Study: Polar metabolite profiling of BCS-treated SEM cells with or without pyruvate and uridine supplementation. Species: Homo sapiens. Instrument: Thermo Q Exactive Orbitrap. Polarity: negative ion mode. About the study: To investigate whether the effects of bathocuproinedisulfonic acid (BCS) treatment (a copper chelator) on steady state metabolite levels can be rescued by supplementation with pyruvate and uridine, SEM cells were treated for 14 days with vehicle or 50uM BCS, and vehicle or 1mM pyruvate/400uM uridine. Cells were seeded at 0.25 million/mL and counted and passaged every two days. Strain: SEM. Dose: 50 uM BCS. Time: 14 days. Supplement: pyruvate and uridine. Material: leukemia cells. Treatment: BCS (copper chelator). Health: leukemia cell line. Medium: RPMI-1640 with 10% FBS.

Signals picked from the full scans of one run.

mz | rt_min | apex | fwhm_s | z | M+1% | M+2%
348.387 | 17.97 | 1.7e6 | 21 | - | - | -
685.779 | 17.99 | 3.5e6 | 20 | - | - | -
270.942 | 17.99 | 3.1e6 | 28 | - | - | -
791.744 | 17.99 | 3.0e6 | 19 | - | - | -
204.971 | 17.99 | 2.5e6 | 31 | - | - | -
376.907 | 17.99 | 2.4e6 | 25 | 1 | 7 | -
844.728 | 17.99 | 2.3e6 | 19 | 1 | 12 | -
877.713 | 17.99 | 1.5e6 | 21 | - | - | -
94.980 | 18.16 | 2.1e6 | 7 | - | - | -
244.906 | 18.34 | 3.1e6 | 11 | 1 | 2 | 7
310.878 | 18.34 | 2.2e6 | 10 | 1 | 3 | 6
91.022 | 18.36 | 2.0e6 | 12 | - | - | -
204.913 | 18.39 | 4.3e6 | 14 | 1 | 2 | 7
138.941 | 18.44 | 2.4e6 | 17 | - | - | -
260.879 | 18.44 | 1.6e6 | 12 | 1 | 2 | 13
91.022 | 18.49 | 1.8e6 | 6 | - | - | -
220.887 | 18.51 | 3.5e6 | 17 | 1 | 3 | 15
116.959 | 18.59 | 5.1e6 | 28 | - | - | -
236.861 | 18.59 | 2.4e6 | 19 | 1 | 3 | 23
91.022 | 18.59 | 1.9e6 | 12 | - | - | -
91.022 | 18.93 | 2.2e6 | 19 | - | - | -
94.981 | 19.30 | 1.6e6 | 19 | - | - | -
91.022 | 19.35 | 1.9e6 | 9 | - | - | -
91.022 | 19.74 | 1.9e6 | 22 | - | - | -
